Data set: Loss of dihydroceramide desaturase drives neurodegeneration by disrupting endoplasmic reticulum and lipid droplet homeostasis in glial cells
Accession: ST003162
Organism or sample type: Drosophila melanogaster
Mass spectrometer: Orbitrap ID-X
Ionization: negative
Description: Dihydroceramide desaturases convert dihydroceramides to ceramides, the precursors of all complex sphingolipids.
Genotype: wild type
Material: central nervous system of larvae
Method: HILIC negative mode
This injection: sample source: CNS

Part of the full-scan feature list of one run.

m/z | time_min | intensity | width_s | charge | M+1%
135.945 | 0.80 | 1.2e5 | 31 | - | -
241.072 | 0.80 | 8.3e4 | 8 | - | -
283.068 | 0.80 | 7.3e4 | 7 | - | -
305.179 | 0.80 | 6.9e4 | 8 | - | -
279.164 | 0.80 | 6.2e4 | 7 | - | -
745.503 | 0.80 | 5.6e4 | 8 | 1 | 53
68.014 | 0.80 | 5.4e4 | 46 | - | -
301.015 | 0.80 | 5.1e4 | 8 | - | -
249.078 | 0.80 | 5.0e4 | 7 | - | -
137.940 | 0.80 | 4.5e4 | 17 | - | -
719.486 | 0.80 | 4.1e4 | 7 | - | -
255.088 | 0.80 | 4.0e4 | 8 | - | -
257.176 | 0.80 | 3.8e4 | 8 | - | -
239.067 | 0.80 | 3.3e4 | 7 | - | -
743.486 | 0.80 | 3.2e4 | 10 | - | -
283.264 | 0.83 | 1.9e7 | 8 | 1 | 18
281.249 | 0.83 | 9.8e6 | 8 | 1 | 18
293.176 | 0.83 | 6.1e6 | 7 | 1 | 16
279.233 | 0.83 | 5.2e6 | 7 | 1 | 19
786.529 | 0.83 | 8.0e5 | 7 | 1 | 52
236.106 | 0.83 | 6.8e5 | 7 | 1 | 15
221.155 | 0.83 | 5.0e5 | 7 | 1 | 13
784.514 | 0.83 | 4.8e5 | 7 | 1 | 52
833.518 | 0.83 | 3.6e5 | 8 | 1 | 44
859.534 | 0.83 | 3.5e5 | 8 | 1 | 52
782.498 | 0.83 | 2.8e5 | 7 | 1 | 53
253.212 | 0.83 | 2.8e5 | 7 | - | -
758.498 | 0.83 | 2.8e5 | 8 | 1 | 48
311.296 | 0.83 | 2.6e5 | 7 | 1 | 22
857.520 | 0.83 | 2.5e5 | 8 | 1 | 44
831.503 | 0.83 | 2.5e5 | 8 | 1 | 56
239.129 | 0.83 | 2.2e5 | 7 | - | -
760.513 | 0.83 | 1.7e5 | 8 | 1 | 51
861.549 | 0.83 | 1.7e5 | 8 | 1 | 67
91.022 | 0.83 | 1.6e5 | 12 | - | -
173.494 | 0.83 | 1.5e5 | 10 | - | -
267.233 | 0.83 | 1.1e5 | 5 | - | -
309.171 | 0.83 | 1.1e5 | 8 | - | -
253.210 | 0.83 | 1.0e5 | 7 | - | -
112.985 | 0.83 | 9.6e4 | 17 | - | -
780.483 | 0.83 | 9.4e4 | 7 | 1 | 38
250.145 | 0.83 | 9.3e4 | 5 | - | -
339.327 | 0.83 | 9.2e4 | 5 | - | -
220.147 | 0.83 | 9.1e4 | 5 | - | -
392.761 | 0.83 | 8.4e4 | 8 | - | -
185.153 | 0.83 | 7.8e4 | 8 | - | -
326.270 | 0.83 | 7.8e4 | 5 | - | -
756.482 | 0.83 | 7.7e4 | 7 | - | -
297.243 | 0.83 | 7.1e4 | 8 | - | -
70.816 | 0.83 | 6.8e4 | 7 | - | -
391.753 | 0.83 | 6.5e4 | 7 | - | -
829.488 | 0.83 | 5.5e4 | 7 | 1 | 47
324.254 | 0.83 | 4.7e4 | 7 | - | -
178.051 | 0.83 | 4.3e4 | 22 | - | -
263.165 | 0.83 | 4.2e4 | 7 | - | -
341.269 | 0.83 | 4.2e4 | 8 | - | -
732.483 | 0.83 | 4.2e4 | 7 | - | -
307.192 | 0.83 | 4.2e4 | 7 | - | -
351.217 | 0.83 | 4.1e4 | 10 | - | -
70.312 | 0.83 | 3.7e4 | 7 | - | -
296.223 | 0.83 | 3.2e4 | 8 | - | -
269.139 | 0.83 | 3.1e4 | 8 | - | -
299.259 | 0.83 | 3.0e4 | 10 | - | -
301.238 | 0.83 | 2.9e4 | 10 | - | -
103.040 | 0.83 | 2.8e4 | 21 | - | -
87.393 | 0.83 | 2.6e4 | 8 | - | -
255.233 | 0.86 | 3.5e7 | 7 | 1 | 17
253.218 | 0.86 | 1.2e7 | 7 | 1 | 16
227.202 | 0.86 | 3.3e6 | 7 | 1 | 14
277.217 | 0.86 | 2.1e6 | 7 | 1 | 16
199.170 | 0.86 | 1.8e6 | 7 | 1 | 11
225.186 | 0.86 | 9.3e5 | 7 | 1 | 14
256.232 | 0.86 | 6.4e5 | 7 | - | -
157.121 | 0.86 | 5.2e5 | 10 | 1 | 14
241.218 | 0.86 | 4.1e5 | 7 | 1 | 19
213.186 | 0.86 | 3.7e5 | 7 | 1 | 18
171.137 | 0.86 | 2.4e5 | 8 | - | -
269.249 | 0.86 | 1.9e5 | 7 | 1 | 14
298.239 | 0.86 | 1.6e5 | 7 | - | -
285.126 | 0.86 | 8.7e4 | 5 | - | -
807.503 | 0.86 | 8.4e4 | 8 | - | -
126.905 | 0.86 | 7.3e4 | 23 | - | -
269.212 | 0.86 | 6.9e4 | 7 | - | -
271.228 | 0.86 | 5.2e4 | 8 | - | -
173.118 | 0.86 | 4.1e4 | 10 | - | -
251.202 | 0.86 | 3.9e4 | 7 | - | -
76.970 | 0.86 | 3.7e4 | 27 | - | -
243.160 | 0.86 | 3.5e4 | 8 | - | -
805.486 | 0.86 | 3.2e4 | 7 | - | -
201.113 | 0.86 | 3.1e4 | 8 | - | -
158.127 | 0.89 | 5.3e5 | 5 | - | -
171.102 | 0.89 | 1.0e5 | 7 | - | -
227.129 | 0.89 | 6.1e4 | 12 | - | -
91.030 | 0.89 | 5.3e4 | 53 | - | -
128.035 | 0.89 | 5.3e4 | 15 | - | -
99.020 | 0.89 | 4.9e4 | 38 | - | -
177.092 | 0.89 | 3.2e4 | 7 | - | -
116.934 | 0.89 | 3.1e4 | 31 | - | -
299.201 | 0.89 | 2.8e4 | 5 | - | -
159.102 | 0.89 | 2.8e4 | 8 | - | -
143.106 | 0.91 | 9.2e4 | 12 | - | -
207.012 | 0.91 | 4.6e4 | 5 | - | -
163.076 | 0.91 | 4.0e4 | 7 | - | -
185.118 | 0.91 | 3.5e4 | 12 | - | -
301.217 | 0.91 | 3.1e4 | 7 | - | -
183.139 | 0.91 | 3.0e4 | 7 | - | -
242.176 | 0.94 | 3.0e5 | 8 | - | -
173.082 | 0.94 | 4.1e4 | 5 | - | -
115.076 | 0.97 | 4.8e5 | 7 | - | -
149.061 | 0.97 | 1.5e5 | 7 | - | -
187.095 | 0.97 | 1.1e5 | 5 | - | -
245.007 | 1.00 | 9.4e4 | 8 | - | -
173.118 | 1.00 | 7.5e4 | 7 | - | -
166.040 | 1.00 | 3.2e4 | 10 | - | -
384.312 | 1.02 | 4.3e6 | 5 | 1 | 20
357.301 | 1.02 | 3.2e6 | 5 | 1 | 21
714.508 | 1.02 | 1.3e6 | 7 | 1 | 41
716.524 | 1.02 | 1.2e6 | 7 | 1 | 48
283.255 | 1.02 | 7.2e5 | 7 | 1 | 20
375.311 | 1.02 | 7.1e5 | 5 | 1 | 21
712.492 | 1.02 | 6.4e5 | 7 | 1 | 38
740.524 | 1.02 | 6.3e5 | 7 | 1 | 42
742.539 | 1.02 | 6.2e5 | 7 | 1 | 56
697.292 | 1.02 | 5.3e5 | 7 | 1 | 30
165.041 | 1.02 | 5.1e5 | 8 | - | -
715.610 | 1.02 | 5.1e5 | 5 | 1 | 49
239.060 | 1.02 | 5.0e5 | 7 | - | -
688.492 | 1.02 | 5.0e5 | 7 | 1 | 52
223.028 | 1.02 | 3.8e5 | 8 | - | -
311.296 | 1.02 | 3.6e5 | 5 | - | -
313.079 | 1.02 | 3.5e5 | 7 | - | -
726.544 | 1.02 | 3.2e5 | 7 | 1 | 48
173.495 | 1.02 | 2.9e5 | 7 | - | -
443.247 | 1.02 | 2.4e5 | 5 | - | -
91.022 | 1.02 | 2.4e5 | 10 | - | -
738.508 | 1.02 | 2.2e5 | 7 | - | -
389.291 | 1.02 | 2.0e5 | 5 | - | -
686.477 | 1.02 | 1.8e5 | 7 | 1 | 30
326.270 | 1.02 | 1.8e5 | 5 | - | -
536.505 | 1.02 | 1.7e5 | 7 | - | -
591.393 | 1.02 | 1.6e5 | 5 | - | -
607.388 | 1.02 | 1.6e5 | 7 | - | -
339.326 | 1.02 | 1.4e5 | 5 | - | -
135.945 | 1.02 | 1.4e5 | 12 | - | -
149.009 | 1.02 | 1.4e5 | 8 | - | -
564.535 | 1.02 | 1.3e5 | 7 | - | -
157.087 | 1.02 | 1.1e5 | 8 | - | -
128.035 | 1.02 | 1.1e5 | 8 | - | -
185.082 | 1.02 | 1.1e5 | 8 | - | -
112.985 | 1.02 | 1.0e5 | 10 | - | -
211.018 | 1.02 | 1.0e5 | 5 | - | -
101.060 | 1.02 | 9.5e4 | 5 | - | -
165.039 | 1.02 | 9.3e4 | 7 | - | -
143.071 | 1.02 | 8.3e4 | 8 | - | -
233.155 | 1.02 | 7.9e4 | 7 | - | -
214.145 | 1.02 | 7.0e4 | 7 | - | -
300.181 | 1.02 | 6.9e4 | 8 | - | -
130.087 | 1.02 | 6.8e4 | 12 | - | -
270.812 | 1.02 | 6.6e4 | 10 | - | -
297.047 | 1.02 | 6.5e4 | 8 | - | -
305.179 | 1.02 | 6.3e4 | 7 | - | -
97.041 | 1.02 | 5.9e4 | 12 | - | -
240.059 | 1.02 | 5.6e4 | 7 | - | -
367.358 | 1.02 | 5.4e4 | 10 | - | -
137.940 | 1.02 | 5.3e4 | 10 | - | -
395.244 | 1.02 | 5.1e4 | 8 | - | -
237.124 | 1.02 | 4.7e4 | 18 | - | -
90.010 | 1.02 | 4.5e4 | 8 | - | -
98.025 | 1.02 | 4.5e4 | 49 | - | -
114.936 | 1.02 | 4.3e4 | 12 | - | -
215.129 | 1.02 | 4.1e4 | 7 | - | -
83.024 | 1.02 | 4.0e4 | 10 | - | -
243.160 | 1.02 | 3.9e4 | 12 | - | -
167.037 | 1.02 | 3.8e4 | 8 | - | -
283.264 | 1.05 | 8.0e7 | 7 | 1 | 19
255.233 | 1.05 | 1.6e7 | 7 | 1 | 16
400.307 | 1.05 | 4.3e6 | 5 | 1 | 20
403.306 | 1.05 | 1.9e6 | 5 | 1 | 23
417.322 | 1.05 | 1.2e6 | 5 | 1 | 27
659.513 | 1.05 | 8.6e5 | 7 | - | -
401.291 | 1.05 | 7.3e5 | 5 | - | -
393.278 | 1.05 | 6.3e5 | 5 | 1 | 20
301.166 | 1.05 | 5.8e5 | 7 | - | -
94.981 | 1.05 | 5.8e5 | 38 | - | -
329.270 | 1.05 | 4.4e5 | 5 | - | -
631.482 | 1.05 | 4.2e5 | 5 | 1 | 36
687.545 | 1.05 | 4.1e5 | 5 | - | -
277.218 | 1.05 | 4.1e5 | 7 | 1 | 21
205.160 | 1.05 | 4.1e5 | 7 | - | -
372.275 | 1.05 | 4.0e5 | 7 | - | -
356.280 | 1.05 | 4.0e5 | 7 | 1 | 33
297.243 | 1.05 | 3.4e5 | 7 | 1 | 23
269.249 | 1.05 | 3.0e5 | 7 | - | -
173.493 | 1.05 | 3.0e5 | 5 | - | -
70.816 | 1.05 | 2.8e5 | 7 | - | -
413.197 | 1.05 | 2.3e5 | 5 | - | -
375.275 | 1.05 | 1.9e5 | 7 | - | -
166.054 | 1.05 | 1.9e5 | 8 | - | -
371.280 | 1.05 | 1.6e5 | 7 | - | -
657.497 | 1.05 | 1.5e5 | 5 | - | -
347.280 | 1.05 | 1.4e5 | 7 | - | -
299.259 | 1.05 | 1.1e5 | 7 | - | -
224.028 | 1.05 | 1.0e5 | 7 | - | -
126.905 | 1.05 | 9.9e4 | 18 | - | -
299.026 | 1.05 | 7.8e4 | 7 | - | -
440.208 | 1.05 | 7.8e4 | 5 | - | -
121.028 | 1.05 | 7.8e4 | 8 | - | -
361.132 | 1.05 | 7.6e4 | 5 | - | -
99.020 | 1.05 | 7.0e4 | 10 | - | -
95.980 | 1.05 | 6.0e4 | 8 | - | -
103.040 | 1.05 | 5.9e4 | 10 | - | -
71.067 | 1.05 | 5.2e4 | 7 | - | -
88.040 | 1.05 | 4.9e4 | 12 | - | -
373.045 | 1.05 | 4.8e4 | 7 | - | -
172.063 | 1.05 | 4.7e4 | 12 | - | -
189.113 | 1.05 | 4.5e4 | 12 | - | -
241.056 | 1.05 | 4.4e4 | 10 | - | -
96.977 | 1.05 | 4.0e4 | 8 | - | -
169.087 | 1.05 | 4.0e4 | 10 | - | -
143.035 | 1.05 | 3.7e4 | 8 | - | -
74.025 | 1.05 | 3.6e4 | 10 | - | -
201.113 | 1.05 | 3.4e4 | 12 | - | -
233.104 | 1.08 | 1.3e5 | 7 | - | -
173.044 | 1.08 | 5.3e4 | 8 | - | -
159.103 | 1.08 | 4.8e4 | 8 | - | -
130.931 | 1.08 | 3.2e4 | 12 | - | -
121.041 | 1.08 | 2.8e4 | 57 | - | -
818.556 | 1.11 | 1.7e5 | 8 | 1 | 41
226.181 | 1.11 | 1.6e5 | 5 | - | -
129.056 | 1.11 | 1.2e5 | 7 | - | -
816.541 | 1.11 | 1.1e5 | 8 | - | -
94.980 | 1.11 | 1.1e5 | 38 | - | -
792.539 | 1.11 | 1.0e5 | 8 | 1 | 53
83.025 | 1.11 | 7.9e4 | 28 | - | -
239.051 | 1.11 | 7.8e4 | 7 | - | -
820.571 | 1.11 | 7.2e4 | 8 | 1 | 54
790.526 | 1.11 | 7.1e4 | 8 | 1 | 49
293.070 | 1.11 | 4.8e4 | 7 | - | -
147.066 | 1.11 | 3.9e4 | 5 | - | -
764.508 | 1.11 | 3.2e4 | 7 | - | -
842.555 | 1.11 | 3.1e4 | 7 | - | -
112.985 | 1.13 | 1.0e5 | 7 | - | -
68.014 | 1.16 | 6.1e4 | 8 | - | -
85.029 | 1.16 | 3.9e4 | 10 | - | -
87.045 | 1.16 | 3.4e4 | 5 | - | -
205.061 | 1.16 | 3.3e4 | 5 | - | -
452.279 | 1.19 | 1.5e5 | 7 | - | -
103.040 | 1.19 | 6.3e4 | 7 | - | -
160.088 | 1.19 | 2.8e4 | 8 | - | -
91.022 | 1.22 | 1.7e5 | 8 | - | -
75.008 | 1.22 | 1.2e5 | 5 | - | -
166.054 | 1.22 | 1.2e5 | 7 | - | -
115.040 | 1.22 | 9.7e4 | 7 | - | -
128.035 | 1.22 | 4.1e4 | 8 | - | -
237.062 | 1.22 | 3.7e4 | 10 | - | -
171.066 | 1.22 | 3.6e4 | 5 | - | -
97.041 | 1.25 | 5.4e4 | 14 | - | -
114.020 | 1.25 | 2.8e4 | 7 | - | -
94.981 | 1.31 | 3.2e5 | 22 | - | -
75.008 | 1.31 | 2.2e5 | 7 | 1 | 13
166.054 | 1.31 | 1.5e5 | 9 | - | -
89.023 | 1.31 | 1.3e5 | 9 | - | -
115.003 | 1.31 | 3.5e4 | 7 | - | -
99.020 | 1.34 | 3.1e4 | 7 | - | -
116.928 | 1.37 | 3.0e4 | 11 | - | -
108.996 | 1.43 | 2.9e4 | 20 | - | -
75.009 | 1.46 | 8.2e5 | 11 | - | -
104.025 | 1.46 | 4.7e4 | 9 | 1 | 4
99.020 | 1.46 | 3.2e4 | 15 | - | -
91.030 | 1.49 | 6.4e4 | 16 | - | -
163.033 | 1.49 | 4.4e4 | 15 | 1 | 7
109.041 | 1.49 | 3.7e4 | 16 | 1 | 4
165.019 | 1.52 | 5.3e5 | 5 | 1 | 16
165.017 | 1.52 | 7.7e4 | 7 | 1 | 17
121.029 | 1.55 | 7.7e4 | 7 | 1 | 5
114.936 | 1.55 | 7.2e4 | 15 | - | -
126.905 | 1.58 | 6.2e4 | 20 | - | -
135.945 | 1.61 | 8.5e4 | 9 | 1 | 2
93.009 | 1.64 | 1.5e5 | 20 | 1 | 4
116.928 | 1.64 | 1.3e5 | 11 | - | -
112.985 | 1.64 | 9.5e4 | 13 | 1 | 2
93.009 | 1.64 | 3.4e4 | 20 | - | -
89.024 | 1.67 | 3.1e5 | 16 | - | -
171.066 | 1.67 | 1.5e5 | 7 | 1 | 8
87.009 | 1.67 | 7.1e4 | 14 | 1 | 3
171.066 | 1.70 | 1.9e5 | 11 | 1 | 6
83.025 | 1.70 | 1.1e5 | 16 | - | -
127.076 | 1.70 | 5.6e4 | 7 | - | -
166.054 | 1.73 | 1.8e5 | 14 | - | -
116.928 | 1.73 | 1.7e5 | 7 | - | -
112.985 | 1.73 | 1.2e5 | 7 | 1 | 2
135.945 | 1.73 | 1.1e5 | 7 | 1 | 3
114.936 | 1.73 | 9.4e4 | 14 | 1 | 2
126.905 | 1.73 | 6.5e4 | 9 | - | -
157.052 | 1.73 | 6.0e4 | 9 | 1 | 6
92.025 | 1.73 | 3.1e4 | 9 | - | -
90.010 | 1.73 | 2.7e4 | 20 | - | -
119.025 | 1.73 | 2.6e4 | 131 | 1 | 6
107.025 | 1.73 | 2.6e4 | 22 | - | -
68.014 | 1.76 | 4.8e4 | 11 | - | -
116.927 | 1.76 | 3.3e4 | 16 | - | -
117.019 | 1.79 | 3.2e4 | 7 | - | -
94.980 | 1.82 | 3.8e5 | 9 | - | -
90.027 | 1.82 | 1.3e5 | 5 | - | -
103.040 | 1.82 | 1.1e5 | 5 | - | -
91.029 | 1.82 | 1.0e5 | 7 | 1 | 4
134.047 | 1.82 | 5.1e4 | 9 | - | -
129.019 | 1.82 | 3.8e4 | 7 | - | -
138.031 | 1.82 | 2.7e4 | 9 | - | -
113.035 | 1.82 | 2.6e4 | 7 | - | -
128.034 | 1.85 | 1.3e5 | 27 | 1 | 4
255.233 | 1.88 | 1.8e5 | 94 | 1 | 14
283.264 | 1.88 | 1.8e5 | 68 | 1 | 13
91.022 | 1.88 | 1.5e5 | 16 | - | -
114.936 | 1.88 | 3.7e4 | 13 | - | -
68.014 | 1.88 | 3.6e4 | 55 | - | -
357.089 | 1.88 | 3.3e4 | 7 | - | -
281.249 | 1.88 | 3.3e4 | 68 | 1 | 18
128.035 | 1.91 | 4.8e5 | 22 | 1 | 5
94.981 | 1.91 | 4.6e5 | 9 | - | -
99.020 | 1.91 | 4.2e4 | 11 | - | -
165.019 | 1.91 | 2.9e4 | 11 | - | -
91.021 | 1.94 | 3.3e4 | 14 | - | -
126.905 | 1.97 | 5.6e4 | 18 | - | -
168.999 | 1.97 | 3.4e4 | 5 | - | -
150.989 | 1.97 | 2.9e4 | 5 | - | -
97.041 | 1.97 | 2.6e4 | 9 | - | -
111.020 | 2.00 | 3.4e4 | 20 | 1 | 14
111.020 | 2.06 | 3.0e5 | 7 | 1 | 2
166.054 | 2.06 | 1.2e5 | 15 | - | -
111.019 | 2.09 | 5.8e4 | 7 | 1 | 8
135.945 | 2.09 | 4.9e4 | 20 | - | -
91.022 | 2.12 | 1.2e5 | 7 | - | -
99.020 | 2.12 | 4.0e4 | 24 | - | -
112.985 | 2.18 | 5.4e4 | 22 | - | -
80.917 | 2.18 | 2.6e4 | 7 | - | -
93.009 | 2.24 | 1.0e5 | 11 | 1 | 4
83.025 | 2.24 | 6.1e4 | 18 | - | -
88.040 | 2.24 | 3.4e4 | 29 | - | -
166.054 | 2.27 | 1.3e5 | 11 | - | -
116.928 | 2.27 | 1.2e5 | 22 | - | -
80.917 | 2.30 | 4.4e4 | 9 | - | -
78.919 | 2.30 | 2.8e4 | 20 | - | -
116.929 | 2.39 | 1.3e5 | 18 | - | -
83.025 | 2.39 | 6.1e4 | 20 | - | -
93.001 | 2.39 | 2.9e4 | 44 | - | -
93.009 | 2.42 | 1.1e5 | 18 | - | -
135.945 | 2.42 | 5.0e4 | 35 | - | -
94.981 | 2.46 | 4.2e5 | 17 | - | -
126.905 | 2.46 | 6.0e4 | 28 | - | -
194.906 | 2.46 | 4.5e4 | 26 | - | -
116.927 | 2.46 | 2.6e4 | 29 | - | -
97.041 | 2.46 | 2.6e4 | 15 | - | -
94.980 | 2.49 | 9.3e4 | 17 | - | -
134.894 | 2.55 | 1.2e5 | 9 | - | -
134.047 | 2.55 | 6.1e4 | 15 | 1 | 5
194.906 | 2.55 | 3.4e4 | 11 | - | -
136.891 | 2.55 | 3.4e4 | 7 | - | -
96.970 | 2.61 | 5.8e4 | 9 | - | -
98.967 | 2.61 | 2.8e4 | 9 | - | -
134.894 | 2.67 | 1.9e5 | 13 | - | -
136.892 | 2.67 | 6.1e4 | 22 | - | -
126.905 | 2.67 | 5.4e4 | 39 | - | -
93.009 | 2.70 | 1.1e5 | 11 | 1 | 4
112.986 | 2.70 | 5.8e4 | 33 | - | -
208.935 | 2.70 | 3.5e4 | 22 | - | -
83.025 | 2.73 | 5.4e4 | 9 | - | -
96.969 | 2.76 | 2.7e4 | 9 | - | -
97.041 | 2.79 | 3.4e4 | 35 | - | -
279.039 | 2.82 | 2.5e5 | 9 | 1 | 8
243.062 | 2.82 | 6.1e4 | 11 | 1 | 7
83.025 | 2.82 | 5.6e4 | 11 | 1 | 3
68.014 | 2.82 | 3.5e4 | 24 | - | -
92.928 | 2.82 | 2.8e4 | 41 | - | -
93.009 | 2.85 | 1.1e5 | 7 | - | -
246.057 | 2.85 | 4.2e4 | 71 | 1 | 8
111.020 | 2.85 | 2.8e4 | 13 | - | -
96.970 | 2.98 | 1.7e5 | 24 | - | -
98.967 | 3.01 | 7.5e4 | 15 | - | -
83.025 | 3.01 | 4.9e4 | 7 | - | -
135.945 | 3.01 | 3.5e4 | 7 | 1 | 4
89.024 | 3.07 | 3.1e4 | 86 | - | -
83.025 | 3.16 | 5.0e4 | 11 | - | -
128.035 | 3.20 | 4.7e4 | 19 | - | -
93.009 | 3.32 | 1.2e5 | 49 | - | -
126.905 | 3.32 | 4.7e4 | 15 | - | -
83.025 | 3.35 | 4.8e4 | 23 | - | -
96.970 | 3.38 | 1.9e5 | 24 | - | -
98.967 | 3.38 | 8.2e4 | 24 | - | -
97.041 | 3.42 | 3.2e4 | 19 | - | -
200.048 | 3.42 | 3.0e4 | 7 | 1 | 10
164.072 | 3.45 | 1.5e5 | 11 | 1 | 9
92.928 | 3.45 | 2.9e4 | 26 | - | -
91.022 | 3.51 | 5.7e4 | 22 | - | -
96.970 | 3.57 | 2.2e5 | 11 | 1 | 1
112.985 | 3.60 | 7.2e4 | 40 | 1 | 2
126.905 | 3.60 | 4.6e4 | 11 | - | -
96.970 | 3.67 | 2.3e5 | 9 | 1 | 1
111.020 | 3.73 | 4.5e4 | 9 | - | -
94.980 | 3.76 | 3.5e5 | 11 | - | -
